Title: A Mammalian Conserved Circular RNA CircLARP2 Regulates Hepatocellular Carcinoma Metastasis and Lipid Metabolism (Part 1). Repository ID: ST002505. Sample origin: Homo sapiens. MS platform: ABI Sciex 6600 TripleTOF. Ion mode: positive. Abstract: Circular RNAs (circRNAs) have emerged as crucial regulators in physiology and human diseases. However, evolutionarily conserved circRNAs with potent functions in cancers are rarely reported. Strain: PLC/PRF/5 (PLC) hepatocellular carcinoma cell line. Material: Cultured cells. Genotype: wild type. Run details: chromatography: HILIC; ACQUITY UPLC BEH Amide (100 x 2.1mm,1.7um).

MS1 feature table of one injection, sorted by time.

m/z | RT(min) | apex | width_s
383.3660 | 17.50 | 1.7e6 | 4
913.7592 | 17.51 | 2.4e7 | 3
1004.8611 | 17.51 | 2.1e7 | 5
942.8426 | 17.51 | 1.3e7 | 5
697.5882 | 17.51 | 1.2e7 | 3
589.5529 | 17.51 | 8.1e6 | 5
1315.1993 | 17.51 | 6.1e6 | 3
968.8580 | 17.51 | 4.0e6 | 3
940.7791 | 17.51 | 3.6e6 | 3
818.7577 | 17.51 | 2.6e6 | 5
934.8184 | 17.52 | 2.7e7 | 10
936.8339 | 17.52 | 2.1e7 | 4
609.5225 | 17.52 | 2.1e7 | 4
940.8301 | 17.52 | 1.9e7 | 5
891.7761 | 17.52 | 1.6e7 | 4
887.7444 | 17.52 | 9.0e6 | 3
865.7577 | 17.52 | 8.4e6 | 4
692.6328 | 17.52 | 7.4e6 | 7
635.5386 | 17.52 | 6.8e6 | 4
1067.9428 | 17.52 | 4.7e6 | 3
559.5071 | 17.52 | 4.4e6 | 4
1093.9571 | 17.52 | 2.7e6 | 3
637.5186 | 17.52 | 2.0e6 | 2
625.5168 | 17.53 | 2.5e7 | 6
651.5330 | 17.53 | 2.5e7 | 4
897.7304 | 17.53 | 9.7e6 | 11
599.5019 | 17.53 | 8.9e6 | 7
923.7426 | 17.53 | 8.7e6 | 4
966.8436 | 17.53 | 5.3e6 | 4
663.4522 | 17.53 | 4.6e6 | 15
986.9068 | 17.54 | 1.6e7 | 8
958.8741 | 17.54 | 1.0e7 | 12
973.8944 | 17.54 | 7.9e6 | 8
1741.5242 | 17.54 | 5.1e6 | 8
960.8924 | 17.55 | 2.1e7 | 9
946.8754 | 17.55 | 1.9e7 | 14
632.5683 | 17.55 | 1.8e7 | 4
1767.5455 | 17.55 | 4.2e6 | 4
871.7153 | 17.55 | 3.1e6 | 3
885.7882 | 17.56 | 2.6e7 | 5
339.2888 | 17.56 | 9.9e6 | 10
859.7705 | 17.58 | 2.5e7 | 6
313.2727 | 17.58 | 6.9e6 | 14
1735.5661 | 17.59 | 2.0e7 | 6
1709.5515 | 17.59 | 1.9e7 | 6
907.8408 | 17.59 | 1.6e7 | 9
972.8938 | 17.59 | 1.3e7 | 9
1683.5351 | 17.59 | 1.2e7 | 4
1761.5805 | 17.59 | 1.1e7 | 6
934.8725 | 17.59 | 1.0e7 | 9
265.2519 | 17.59 | 4.8e6 | 6
607.5538 | 17.61 | 6.8e6 | 9
217.9190 | 17.61 | 4.5e6 | 8
872.7156 | 17.61 | 3.6e6 | 8
1740.5179 | 17.61 | 3.4e6 | 7
962.8988 | 17.62 | 5.7e6 | 9
899.7339 | 17.62 | 3.2e6 | 9
893.7925 | 17.64 | 6.5e6 | 3
883.7579 | 17.65 | 1.6e7 | 5
868.7799 | 17.65 | 6.0e6 | 7
908.7677 | 17.66 | 2.7e7 | 4
523.4710 | 17.66 | 2.1e7 | 13
806.7575 | 17.66 | 1.9e7 | 5
933.7869 | 17.66 | 1.6e7 | 4
611.5386 | 17.66 | 1.3e7 | 4
1081.9587 | 17.66 | 8.0e6 | 7
652.5369 | 17.66 | 7.2e6 | 11
923.7439 | 17.66 | 7.1e6 | 5
240.2680 | 17.66 | 5.4e6 | 4
922.8216 | 17.66 | 5.2e6 | 3
243.2100 | 17.66 | 4.3e6 | 2
863.7859 | 17.66 | 4.1e6 | 3
871.7140 | 17.66 | 4.0e6 | 3
984.8844 | 17.66 | 3.5e6 | 5
287.2725 | 17.66 | 3.4e6 | 3
727.6357 | 17.66 | 3.3e6 | 3
1291.1985 | 17.66 | 3.3e6 | 3
780.7390 | 17.66 | 2.8e6 | 3
247.2413 | 17.66 | 2.1e6 | 3
749.6184 | 17.67 | 1.7e7 | 4
889.7593 | 17.67 | 6.8e6 | 3
867.7745 | 17.67 | 5.5e6 | 5
837.7304 | 17.67 | 4.8e6 | 4
863.7437 | 17.67 | 4.3e6 | 7
811.7134 | 17.67 | 4.1e6 | 3
585.5226 | 17.67 | 4.1e6 | 3
822.7511 | 17.67 | 3.7e6 | 10
1005.8658 | 17.67 | 3.0e6 | 4
655.5634 | 17.68 | 6.9e6 | 7
849.7711 | 17.68 | 5.2e6 | 9
573.4865 | 17.68 | 2.2e6 | 10
959.8030 | 17.69 | 7.6e6 | 6
775.6338 | 17.69 | 7.4e6 | 3
656.5677 | 17.69 | 5.1e6 | 5
681.5776 | 17.69 | 3.6e6 | 8
663.5696 | 17.69 | 3.2e6 | 3
920.8114 | 17.69 | 2.9e6 | 7
921.7844 | 17.70 | 2.7e7 | 7
911.8243 | 17.70 | 2.2e7 | 11
637.5540 | 17.71 | 9.7e6 | 5
